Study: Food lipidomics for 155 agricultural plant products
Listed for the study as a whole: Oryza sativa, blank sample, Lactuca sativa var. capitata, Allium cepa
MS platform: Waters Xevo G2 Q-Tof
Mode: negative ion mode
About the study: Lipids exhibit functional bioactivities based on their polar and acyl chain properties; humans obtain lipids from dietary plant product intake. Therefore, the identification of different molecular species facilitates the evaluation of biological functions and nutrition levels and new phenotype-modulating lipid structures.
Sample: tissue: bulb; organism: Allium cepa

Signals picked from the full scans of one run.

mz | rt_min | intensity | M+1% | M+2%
123.056 | 4.42 | 3.4e2 | - | -
1575.077 | 4.44 | 1.7e2 | - | -
814.485 | 4.45 | 4.2e2 | 55 | -
1566.142 | 4.45 | 3.0e2 | - | -
1564.143 | 4.45 | 2.8e2 | - | -
951.516 | 4.45 | 2.3e2 | 81 | -
860.398 | 4.45 | 2.0e2 | - | -
817.459 | 4.47 | 3.1e2 | - | -
670.437 | 4.47 | 3.0e2 | - | -
862.394 | 4.47 | 2.6e2 | - | -
796.537 | 4.48 | 5.9e2 | - | -
130.041 | 4.48 | 4.7e2 | - | -
691.438 | 4.48 | 2.1e2 | - | -
740.530 | 4.49 | 2.0e2 | - | -
795.553 | 4.51 | 5.4e2 | - | -
784.505 | 4.51 | 4.7e2 | - | -
693.451 | 4.51 | 3.5e2 | - | -
797.555 | 4.51 | 2.7e2 | - | -
818.590 | 4.53 | 5.9e2 | - | -
1565.170 | 4.53 | 4.2e2 | - | -
844.608 | 4.53 | 3.0e2 | - | -
1580.142 | 4.53 | 2.3e2 | - | -
918.560 | 4.54 | 3.2e2 | 75 | -
771.578 | 4.54 | 2.1e2 | - | -
796.548 | 4.56 | 5.4e2 | - | -
672.468 | 4.56 | 2.7e2 | - | -
857.542 | 4.56 | 2.6e2 | - | -
823.556 | 4.56 | 2.5e2 | - | -
485.280 | 4.56 | 2.1e2 | - | -
812.578 | 4.57 | 3.4e2 | - | -
944.566 | 4.59 | 4.7e2 | - | -
873.584 | 4.59 | 3.0e2 | 71 | -
942.568 | 4.59 | 1.9e2 | - | -
843.607 | 4.59 | 1.8e2 | - | -
671.465 | 4.60 | 5.7e2 | - | -
770.562 | 4.60 | 5.0e2 | - | -
844.592 | 4.60 | 3.2e2 | - | -
845.612 | 4.60 | 2.2e2 | - | -
561.491 | 4.60 | 2.0e2 | - | -
889.545 | 4.60 | 1.7e2 | - | -
833.608 | 4.62 | 3.0e2 | - | -
197.805 | 4.62 | 1.9e2 | - | -
1555.126 | 4.64 | 4.5e2 | - | -
868.610 | 4.64 | 3.1e2 | - | -
899.594 | 4.64 | 3.0e2 | - | -
823.577 | 4.64 | 1.9e2 | - | -
160.839 | 4.65 | 3.1e2 | - | -
574.494 | 4.65 | 2.6e2 | - | -
573.496 | 4.66 | 4.3e2 | - | -
798.596 | 4.66 | 2.7e2 | - | -
255.823 | 4.66 | 2.0e2 | - | -
571.500 | 4.67 | 6.4e2 | - | -
771.558 | 4.67 | 4.7e2 | - | -
801.582 | 4.67 | 4.4e2 | - | -
916.532 | 4.67 | 3.2e2 | - | -
142.883 | 4.67 | 3.0e2 | - | -
670.456 | 4.67 | 4.8e2 | - | -
826.584 | 4.67 | 2.0e2 | - | -
219.946 | 4.67 | 1.8e2 | - | -
146.877 | 4.67 | 1.7e2 | - | -
847.583 | 4.68 | 5.7e2 | - | -
137.009 | 4.68 | 2.2e2 | - | -
731.533 | 4.68 | 2.0e2 | - | -
182.836 | 4.68 | 1.9e2 | - | -
843.608 | 4.68 | 1.9e2 | - | -
144.880 | 4.68 | 5.5e2 | - | -
966.532 | 4.68 | 3.5e2 | - | -
846.586 | 4.68 | 3.0e2 | - | -
717.535 | 4.68 | 2.6e2 | - | -
952.535 | 4.68 | 3.8e2 | - | -
107.020 | 4.69 | 4.1e2 | - | -
854.510 | 4.69 | 1.8e2 | - | -
898.583 | 4.69 | 5.6e2 | - | -
769.547 | 4.70 | 4.6e2 | - | -
693.447 | 4.70 | 4.5e2 | - | -
731.544 | 4.70 | 3.0e2 | - | -
320.720 | 4.70 | 2.5e2 | - | -
842.610 | 4.71 | 3.1e2 | - | -
692.434 | 4.71 | 2.2e2 | - | -
993.672 | 4.71 | 2.0e2 | - | -
322.718 | 4.71 | 3.8e2 | - | -
774.612 | 4.71 | 3.1e2 | - | -
716.532 | 4.71 | 5.5e2 | - | -
982.502 | 4.71 | 2.3e2 | - | -
954.514 | 4.71 | 1.8e2 | - | -
107.025 | 4.72 | 3.6e2 | - | -
868.625 | 4.72 | 2.6e2 | - | -
144.924 | 4.72 | 2.0e2 | - | -
195.811 | 4.72 | 6.3e2 | - | -
691.429 | 4.72 | 5.8e2 | - | -
1017.676 | 4.72 | 3.6e2 | - | -
769.566 | 4.72 | 2.2e2 | - | -
200.859 | 4.72 | 2.1e2 | - | -
740.527 | 4.72 | 2.0e2 | - | -
110.036 | 4.73 | 2.4e2 | - | -
730.541 | 4.73 | 2.3e2 | - | -
106.041 | 4.73 | 2.3e2 | - | -
261.889 | 4.73 | 2.1e2 | - | -
798.601 | 4.73 | 1.9e2 | - | -
841.582 | 4.73 | 1.8e2 | - | -
802.570 | 4.73 | 5.9e2 | - | -
827.583 | 4.73 | 4.0e2 | - | -
714.515 | 4.73 | 3.1e2 | - | -
694.462 | 4.73 | 2.6e2 | - | -
221.845 | 4.74 | 4.0e2 | - | -
144.879 | 4.74 | 3.9e2 | - | -
670.470 | 4.74 | 6.0e2 | - | -
806.579 | 4.74 | 4.4e2 | - | -
673.470 | 4.74 | 1.7e2 | - | -
872.565 | 4.74 | 3.1e2 | - | -
826.564 | 4.74 | 2.8e2 | - | -
795.557 | 4.74 | 2.7e2 | - | -
199.806 | 4.75 | 3.5e2 | - | -
857.543 | 4.75 | 3.1e2 | - | -
848.587 | 4.75 | 2.4e2 | - | -
157.929 | 4.75 | 2.3e2 | - | -
1018.671 | 4.75 | 2.4e2 | - | -
818.599 | 4.76 | 6.4e2 | - | -
976.505 | 4.76 | 2.3e2 | - | -
945.540 | 4.76 | 2.0e2 | - | -
803.551 | 4.76 | 6.2e2 | - | -
844.595 | 4.76 | 3.4e2 | - | -
195.814 | 4.76 | 5.2e2 | - | -
856.546 | 4.76 | 4.5e2 | - | -
767.409 | 4.76 | 2.9e2 | - | -
873.588 | 4.76 | 2.5e2 | - | -
106.040 | 4.76 | 2.2e2 | - | -
821.556 | 4.77 | 5.7e2 | - | -
142.882 | 4.77 | 4.0e2 | - | -
917.611 | 4.77 | 3.2e2 | - | -
872.549 | 4.77 | 3.2e2 | - | -
847.583 | 4.77 | 2.4e2 | - | -
691.447 | 4.78 | 4.2e2 | - | -
144.881 | 4.78 | 4.4e2 | - | -
692.436 | 4.78 | 3.4e2 | - | -
842.604 | 4.78 | 2.9e2 | - | -
134.035 | 4.78 | 2.4e2 | - | -
974.620 | 4.79 | 3.3e2 | - | -
916.548 | 4.79 | 2.7e2 | - | -
714.509 | 4.79 | 2.0e2 | - | -
742.553 | 4.79 | 1.7e2 | - | -
827.572 | 4.79 | 3.2e2 | - | -
124.050 | 4.79 | 2.9e2 | - | -
898.588 | 4.79 | 2.2e2 | - | -
322.716 | 4.79 | 4.9e2 | - | -
820.555 | 4.79 | 4.1e2 | - | -
796.554 | 4.79 | 3.9e2 | - | -
899.593 | 4.79 | 3.1e2 | - | -
814.560 | 4.79 | 2.7e2 | - | -
159.978 | 4.79 | 2.1e2 | - | -
101.929 | 4.79 | 1.7e2 | - | -
820.578 | 4.80 | 4.6e2 | - | -
908.665 | 4.80 | 3.0e2 | - | -
263.891 | 4.80 | 1.8e2 | - | -
199.803 | 4.80 | 4.8e2 | - | -
695.461 | 4.80 | 3.9e2 | - | -
877.654 | 4.80 | 3.2e2 | - | -
917.625 | 4.80 | 3.1e2 | - | -
696.479 | 4.80 | 2.8e2 | - | -
144.924 | 4.80 | 2.0e2 | - | -
909.646 | 4.80 | 1.8e2 | - | -
814.643 | 4.81 | 5.9e2 | - | -
818.580 | 4.81 | 5.9e2 | - | -
862.665 | 4.81 | 2.3e2 | - | -
912.607 | 4.81 | 4.9e2 | - | -
847.577 | 4.81 | 3.7e2 | - | -
861.657 | 4.82 | 6.3e2 | - | -
136.054 | 4.82 | 3.2e2 | - | -
123.057 | 4.82 | 2.5e2 | - | -
880.535 | 4.82 | 1.8e2 | - | -
878.630 | 4.83 | 4.0e2 | - | -
975.635 | 4.83 | 3.2e2 | - | -
1017.678 | 4.83 | 2.9e2 | - | -
255.820 | 4.83 | 5.7e2 | - | -
691.433 | 4.83 | 4.9e2 | - | -
861.640 | 4.83 | 4.8e2 | - | -
159.974 | 4.83 | 1.7e2 | - | -
219.845 | 4.84 | 5.9e2 | - | -
261.895 | 4.84 | 5.6e2 | - | -
199.804 | 4.84 | 4.9e2 | - | -
257.817 | 4.84 | 3.6e2 | - | -
821.576 | 4.84 | 2.3e2 | - | -
225.806 | 4.84 | 1.8e2 | - | -
826.562 | 4.84 | 2.6e2 | - | -
803.562 | 4.84 | 2.3e2 | - | -
802.572 | 4.84 | 4.6e2 | - | -
840.563 | 4.84 | 2.8e2 | - | -
694.464 | 4.84 | 2.7e2 | - | -
263.886 | 4.84 | 2.3e2 | - | -
125.036 | 4.84 | 2.0e2 | - | -
693.437 | 4.85 | 4.2e2 | - | -
320.724 | 4.85 | 2.8e2 | - | -
142.884 | 4.85 | 2.5e2 | - | -
842.595 | 4.85 | 1.8e2 | - | -
144.881 | 4.86 | 4.6e2 | - | -
322.719 | 4.87 | 6.0e2 | - | -
199.806 | 4.87 | 4.8e2 | - | -
120.056 | 4.87 | 2.0e2 | - | -
831.593 | 4.87 | 4.9e2 | - | -
857.542 | 4.87 | 2.9e2 | - | -
257.820 | 4.87 | 2.8e2 | - | -
806.566 | 4.87 | 2.0e2 | - | -
822.552 | 4.87 | 1.8e2 | - | -
142.881 | 4.88 | 4.3e2 | - | -
882.565 | 4.88 | 3.8e2 | - | -
136.053 | 4.88 | 3.1e2 | - | -
759.626 | 4.89 | 3.3e2 | - | -
107.026 | 4.89 | 3.1e2 | - | -
134.037 | 4.89 | 2.5e2 | - | -
776.608 | 4.89 | 2.4e2 | - | -
694.453 | 4.89 | 2.0e2 | - | -
840.579 | 4.90 | 4.1e2 | - | -
1166.795 | 4.90 | 3.9e2 | - | -
758.610 | 4.90 | 4.4e2 | - | -
159.979 | 4.90 | 3.8e2 | - | -
821.577 | 4.90 | 3.1e2 | - | -
1204.751 | 4.91 | 3.2e2 | - | -
187.946 | 4.91 | 3.8e2 | - | -
716.515 | 4.91 | 3.6e2 | - | -
144.921 | 4.91 | 1.7e2 | - | -
106.040 | 4.92 | 5.6e2 | - | -
134.894 | 4.92 | 2.8e2 | - | -
1166.777 | 4.92 | 2.3e2 | - | -
1266.744 | 4.92 | 4.0e2 | - | -
320.720 | 4.92 | 3.1e2 | - | -
794.535 | 4.92 | 3.0e2 | - | -
174.955 | 4.92 | 2.3e2 | - | -
485.288 | 4.92 | 1.9e2 | - | -
805.587 | 4.93 | 5.6e2 | - | -
692.441 | 4.93 | 3.3e2 | - | -
1167.777 | 4.93 | 3.8e2 | - | -
821.555 | 4.94 | 4.4e2 | - | -
803.564 | 4.94 | 2.6e2 | - | -
772.588 | 4.94 | 2.6e2 | - | -
144.878 | 4.95 | 3.2e2 | - | -
860.616 | 4.95 | 2.2e2 | - | -
123.060 | 4.95 | 2.2e2 | - | -
169.874 | 4.95 | 1.7e2 | - | -
805.579 | 4.95 | 5.8e2 | - | -
159.974 | 4.95 | 3.9e2 | - | -
672.467 | 4.95 | 3.6e2 | - | -
834.610 | 4.95 | 2.6e2 | - | -
822.576 | 4.95 | 2.3e2 | - | -
868.543 | 4.95 | 2.7e2 | - | -
800.622 | 4.96 | 5.0e2 | - | -
698.488 | 4.96 | 3.6e2 | - | -
697.480 | 4.96 | 3.5e2 | - | -
691.436 | 4.96 | 4.8e2 | - | -
956.625 | 4.96 | 2.1e2 | - | -
322.715 | 4.97 | 4.8e2 | - | -
829.584 | 4.97 | 3.0e2 | - | -
219.847 | 4.97 | 6.4e2 | - | -
831.598 | 4.97 | 4.2e2 | - | -
833.613 | 4.97 | 4.0e2 | - | -
221.842 | 4.97 | 5.1e2 | - | -
818.535 | 4.98 | 2.1e2 | - | -
771.579 | 4.98 | 4.8e2 | - | -
801.615 | 4.98 | 3.8e2 | - | -
320.714 | 4.98 | 3.8e2 | - | -
693.447 | 4.99 | 4.5e2 | - | -
144.882 | 4.99 | 4.0e2 | - | -
220.848 | 4.99 | 2.4e2 | - | -
856.595 | 4.99 | 1.9e2 | - | -
318.724 | 4.99 | 1.8e2 | - | -
859.628 | 5.00 | 3.9e2 | - | -
219.848 | 5.00 | 6.3e2 | - | -
802.565 | 5.00 | 4.9e2 | - | -
697.490 | 5.00 | 2.8e2 | - | -
187.944 | 5.00 | 2.7e2 | - | -
884.566 | 5.00 | 2.3e2 | - | -
826.558 | 5.00 | 2.1e2 | - | -
162.838 | 5.01 | 2.7e2 | - | -
174.954 | 5.01 | 2.3e2 | - | -
124.050 | 5.02 | 3.0e2 | - | -
255.821 | 5.02 | 3.0e2 | - | -
845.569 | 5.02 | 1.8e2 | - | -
123.054 | 5.03 | 3.4e2 | - | -
864.640 | 5.03 | 2.9e2 | - | -
822.581 | 5.03 | 2.8e2 | - | -
137.014 | 5.03 | 2.3e2 | - | -
796.576 | 5.03 | 1.9e2 | - | -
830.588 | 5.04 | 6.0e2 | - | -
829.588 | 5.04 | 3.7e2 | - | -
866.623 | 5.04 | 2.9e2 | - | -
672.475 | 5.04 | 2.5e2 | - | -
1102.692 | 5.04 | 2.2e2 | - | -
130.040 | 5.04 | 1.8e2 | - | -
137.034 | 5.04 | 3.2e2 | - | -
864.631 | 5.04 | 1.7e2 | - | -
1051.736 | 5.05 | 3.7e2 | - | -
320.725 | 5.05 | 3.2e2 | - | -
821.564 | 5.05 | 2.9e2 | - | -
322.718 | 5.06 | 5.1e2 | - | -
1004.737 | 5.06 | 1.8e2 | - | -
858.616 | 5.06 | 5.5e2 | - | -
695.467 | 5.06 | 4.4e2 | - | -
627.465 | 5.06 | 4.0e2 | - | -
670.466 | 5.07 | 3.5e2 | - | -
1041.705 | 5.07 | 3.3e2 | - | -
320.713 | 5.07 | 3.1e2 | - | -
695.474 | 5.07 | 5.7e2 | 45 | -
761.628 | 5.07 | 4.0e2 | - | -
844.603 | 5.07 | 3.2e2 | - | -
1004.714 | 5.07 | 1.8e2 | - | -
101.934 | 5.08 | 4.1e2 | - | -
805.580 | 5.08 | 4.0e2 | - | -
162.839 | 5.08 | 2.4e2 | - | -
694.452 | 5.08 | 2.2e2 | - | -
828.582 | 5.08 | 5.5e2 | 40 | -
153.862 | 5.08 | 3.7e2 | - | -
107.025 | 5.08 | 3.2e2 | - | -
142.886 | 5.08 | 2.8e2 | - | -
1040.694 | 5.08 | 2.4e2 | - | -
160.837 | 5.08 | 2.1e2 | - | -
760.616 | 5.09 | 5.0e2 | - | -
1042.696 | 5.09 | 2.9e2 | - | -
896.520 | 5.09 | 2.8e2 | - | -
1102.703 | 5.09 | 2.2e2 | - | -
919.637 | 5.09 | 2.0e2 | - | -
123.053 | 5.09 | 3.8e2 | - | -
820.550 | 5.09 | 3.8e2 | - | -
692.431 | 5.09 | 2.6e2 | - | -
174.954 | 5.09 | 1.8e2 | - | -
320.720 | 5.10 | 3.9e2 | - | -
124.050 | 5.10 | 3.4e2 | - | -
430.631 | 5.11 | 4.0e2 | - | -
693.462 | 5.11 | 3.2e2 | - | -
159.975 | 5.11 | 2.4e2 | - | -
187.861 | 5.11 | 2.3e2 | - | -
796.595 | 5.11 | 4.1e2 | - | -
840.578 | 5.11 | 3.7e2 | - | -
180.917 | 5.11 | 3.5e2 | - | -
829.567 | 5.11 | 2.0e2 | - | -
148.049 | 5.12 | 2.2e2 | - | -
826.635 | 5.12 | 5.4e2 | 75 | -
940.551 | 5.12 | 4.3e2 | - | -
116.928 | 5.13 | 2.1e2 | - | -
724.548 | 5.13 | 4.2e2 | - | -
858.628 | 5.13 | 4.1e2 | - | -
723.532 | 5.14 | 5.0e2 | - | -
793.415 | 5.14 | 2.9e2 | - | -
600.522 | 5.14 | 2.1e2 | - | -
828.578 | 5.15 | 3.6e2 | - | -
324.706 | 5.15 | 3.6e2 | - | -
942.538 | 5.15 | 2.7e2 | - | -
199.803 | 5.15 | 3.1e2 | - | -
599.532 | 5.16 | 4.2e2 | - | -
124.050 | 5.16 | 1.7e2 | - | -
162.840 | 5.16 | 2.2e2 | - | -
134.038 | 5.16 | 2.0e2 | - | -
320.715 | 5.17 | 4.0e2 | - | -
672.463 | 5.17 | 3.6e2 | - | -
695.471 | 5.17 | 5.0e2 | - | -
789.388 | 5.17 | 3.4e2 | - | -
297.868 | 5.17 | 2.1e2 | - | -
137.012 | 5.17 | 1.9e2 | - | -
844.599 | 5.17 | 6.1e2 | - | -
255.824 | 5.17 | 2.5e2 | - | -
840.589 | 5.18 | 4.2e2 | - | -
805.586 | 5.18 | 3.1e2 | - | -
123.057 | 5.18 | 2.6e2 | - | -
692.433 | 5.18 | 3.1e2 | - | -
693.456 | 5.19 | 5.2e2 | - | -
257.817 | 5.20 | 5.2e2 | - | -
697.483 | 5.20 | 3.8e2 | - | -
802.566 | 5.20 | 2.3e2 | - | -
286.754 | 5.20 | 2.1e2 | - | -
845.612 | 5.20 | 1.9e2 | - | -
144.884 | 5.20 | 4.1e2 | - | -
395.386 | 5.20 | 2.9e2 | - | -
939.532 | 5.20 | 2.2e2 | - | -
261.896 | 5.21 | 2.8e2 | - | -
830.602 | 5.21 | 4.2e2 | - | -
142.878 | 5.21 | 3.7e2 | - | -
946.638 | 5.21 | 3.4e2 | - | -
162.840 | 5.21 | 3.2e2 | - | -
856.539 | 5.21 | 1.8e2 | - | -
169.877 | 5.21 | 1.8e2 | - | -
945.657 | 5.22 | 5.1e2 | - | -
864.580 | 5.22 | 2.5e2 | - | -
150.065 | 5.22 | 1.9e2 | - | -
124.051 | 5.23 | 2.1e2 | - | -
937.535 | 5.23 | 4.0e2 | - | -
159.980 | 5.23 | 2.2e2 | - | -
199.804 | 5.23 | 3.0e2 | - | -
948.645 | 5.23 | 1.7e2 | - | -
146.963 | 5.24 | 2.0e2 | - | -
693.455 | 5.24 | 4.8e2 | - | -
945.637 | 5.24 | 4.4e2 | - | -
691.444 | 5.24 | 4.0e2 | - | -
826.557 | 5.24 | 2.4e2 | - | -
694.446 | 5.24 | 1.8e2 | - | -
939.514 | 5.25 | 2.8e2 | - | -
881.642 | 5.25 | 4.6e2 | - | -
144.880 | 5.25 | 2.9e2 | - | -
998.599 | 5.25 | 2.6e2 | - | -
828.566 | 5.25 | 2.6e2 | - | -
142.884 | 5.25 | 2.5e2 | - | -
324.709 | 5.25 | 2.1e2 | - | -
130.040 | 5.25 | 5.6e2 | - | -
